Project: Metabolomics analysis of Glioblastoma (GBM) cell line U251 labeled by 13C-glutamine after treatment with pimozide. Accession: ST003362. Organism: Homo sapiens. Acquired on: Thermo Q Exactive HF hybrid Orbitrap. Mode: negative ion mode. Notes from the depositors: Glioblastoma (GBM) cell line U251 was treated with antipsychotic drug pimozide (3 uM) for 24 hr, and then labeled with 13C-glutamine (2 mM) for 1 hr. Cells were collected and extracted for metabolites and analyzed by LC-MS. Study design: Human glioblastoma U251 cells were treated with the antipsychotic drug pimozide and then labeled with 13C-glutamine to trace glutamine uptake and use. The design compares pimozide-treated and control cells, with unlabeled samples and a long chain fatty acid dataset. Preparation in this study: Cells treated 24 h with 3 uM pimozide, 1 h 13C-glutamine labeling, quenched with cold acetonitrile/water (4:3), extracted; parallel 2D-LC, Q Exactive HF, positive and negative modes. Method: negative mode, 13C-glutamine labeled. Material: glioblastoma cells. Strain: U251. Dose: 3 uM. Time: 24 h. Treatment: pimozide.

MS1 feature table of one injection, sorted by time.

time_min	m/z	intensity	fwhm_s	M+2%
22.13	362.875	4.2e5	3	-
22.13	410.841	4.0e5	1	-
22.13	478.829	3.5e5	1	-
22.13	150.934	3.5e5	1	-
22.13	145.919	3.5e5	2	-
22.13	208.940	3.1e5	1	-
22.13	104.929	3.1e5	1	-
22.13	196.922	2.9e5	1	-
22.13	544.821	2.8e5	1	-
22.13	252.883	2.6e5	1	-
22.13	245.947	2.3e5	4	-
22.13	326.903	2.3e5	1	-
22.13	546.818	2.3e5	1	-
22.13	276.927	2.2e5	1	-
22.13	191.924	2.1e5	1	-
22.13	490.849	2.1e5	1	-
22.13	422.862	2.0e5	1	-
22.13	158.978	2.0e5	1	-
22.13	340.859	1.3e6	1	74
22.13	174.956	6.6e5	2	-
22.13	90.933	6.3e5	2	-
22.13	408.846	5.2e5	1	-
22.13	250.887	3.8e5	1	-
22.13	119.908	3.7e5	1	-
22.13	344.850	3.4e5	1	-
22.13	354.875	3.1e5	1	-
22.13	323.872	2.5e5	2	-
22.13	337.861	2.4e5	1	-
22.13	356.870	2.4e5	1	-
22.13	229.937	1.9e5	4	-
22.13	186.932	1.8e5	2	-
22.13	163.897	4.0e5	1	-
22.13	330.830	3.5e5	1	-
22.13	332.826	3.4e5	1	-
22.13	179.902	1.8e5	2	-
22.13	225.897	7.9e5	2	29
22.13	182.900	5.6e5	2	-
22.13	230.956	5.1e5	2	-
22.13	184.896	3.5e5	2	-
22.13	145.942	2.8e5	2	-
22.13	140.887	2.3e5	3	-
22.14	172.831	3.0e5	1	-
22.14	168.837	2.4e5	1	-
22.14	128.975	2.3e5	2	-
22.14	338.859	2.2e5	3	-
22.14	204.956	2.0e5	2	-
22.14	130.878	1.9e5	3	-
22.14	170.833	3.9e5	1	-
22.14	256.955	3.7e5	2	-
22.14	169.834	8.3e5	2	-
22.14	167.837	6.3e5	2	-
22.14	171.831	4.4e5	2	-
22.15	163.840	1.9e5	2	-
22.15	161.842	1.9e5	2	-
22.15	158.847	3.8e5	2	-
22.15	166.834	2.8e5	2	-
22.15	258.818	2.1e5	3	-
22.15	259.815	1.0e6	3	-
22.15	221.903	3.8e5	4	45
22.15	256.822	2.1e5	2	-
22.15	346.055	2.0e5	12	-
22.18	165.844	2.2e5	6	-
22.18	193.816	1.3e6	5	-
22.18	203.844	7.6e5	6	-
22.18	161.850	7.2e5	6	-
22.18	180.900	6.1e5	40	-
22.18	198.808	6.0e5	5	-
22.18	196.811	4.7e5	5	-
22.18	123.878	2.0e5	6	-
22.19	163.847	6.3e5	6	-
22.19	153.869	2.1e5	3	-
22.19	203.799	2.3e5	5	-
22.20	144.923	9.5e5	3	-
22.20	114.934	2.8e5	5	-
22.20	134.895	2.0e5	3	-
22.20	100.934	1.4e6	3	-
22.20	99.926	6.6e5	3	-
22.20	115.921	6.3e5	3	-
22.20	163.897	1.9e5	3	-
22.20	119.907	1.8e5	3	-
22.20	118.924	2.7e5	2	-
22.21	208.837	3.0e5	6	-
22.21	117.929	6.4e5	5	-
22.22	129.867	2.7e5	7	-
22.22	177.845	3.5e5	7	-
22.23	181.838	1.5e6	7	-
22.23	183.834	4.5e5	7	-
22.23	224.827	4.0e5	3	-
22.23	187.873	3.6e5	6	-
22.23	219.862	3.6e5	8	-
22.24	222.830	4.2e5	3	-
22.24	221.842	3.1e5	5	-
22.24	213.873	2.3e5	8	-
22.24	100.961	2.3e5	6	-
22.25	189.869	8.2e5	7	-
22.25	219.845	4.2e5	5	-
22.25	265.851	5.1e5	6	76
22.25	191.866	4.1e5	7	-
22.27	214.880	3.9e5	5	-
22.27	189.858	1.4e6	5	-
22.27	141.868	4.0e5	5	-
22.27	191.855	2.5e5	5	-
22.27	143.865	2.5e5	5	-
22.27	258.915	2.3e5	25	-
22.29	68.996	2.3e5	8	-
22.29	138.860	2.4e5	15	-
22.31	135.971	3.4e5	10	-
22.35	172.868	4.1e5	81	-
22.35	197.890	4.1e5	14	-
22.35	126.881	6.3e5	73	-
22.36	170.871	6.1e5	82	-
22.38	187.929	9.5e5	33	-
22.38	143.939	4.0e5	32	-
22.38	86.008	2.5e5	29	-
22.45	128.878	3.8e5	74	-
22.45	136.910	3.0e5	38	-
22.45	204.956	2.8e5	49	-
22.46	128.975	1.6e6	34	-
22.46	152.979	9.3e5	39	-
22.47	188.933	5.8e5	35	-
22.47	350.874	2.2e5	23	-
22.47	336.858	8.5e5	23	-
22.50	160.954	5.0e5	32	-
22.50	308.863	3.3e5	23	-
22.50	144.943	3.2e5	36	-
22.50	204.944	1.4e6	33	-
22.52	307.855	3.4e5	30	-
22.52	326.830	2.7e5	22	-
22.54	102.949	1.2e6	38	-
22.55	209.926	4.2e5	39	-
22.55	337.410	2.5e5	29	-
22.57	249.941	4.6e5	54	-
22.57	197.902	2.2e5	68	-
22.60	199.898	3.7e5	57	-
22.62	207.931	1.5e6	57	-
22.69	102.976	1.0e6	48	-
22.70	172.937	2.7e5	60	-
22.75	178.958	1.8e5	67	-
22.85	86.008	1.8e5	3	-
22.92	86.008	2.0e5	5	-
22.98	86.008	1.9e5	13	-
24.79	86.008	1.9e5	29	-
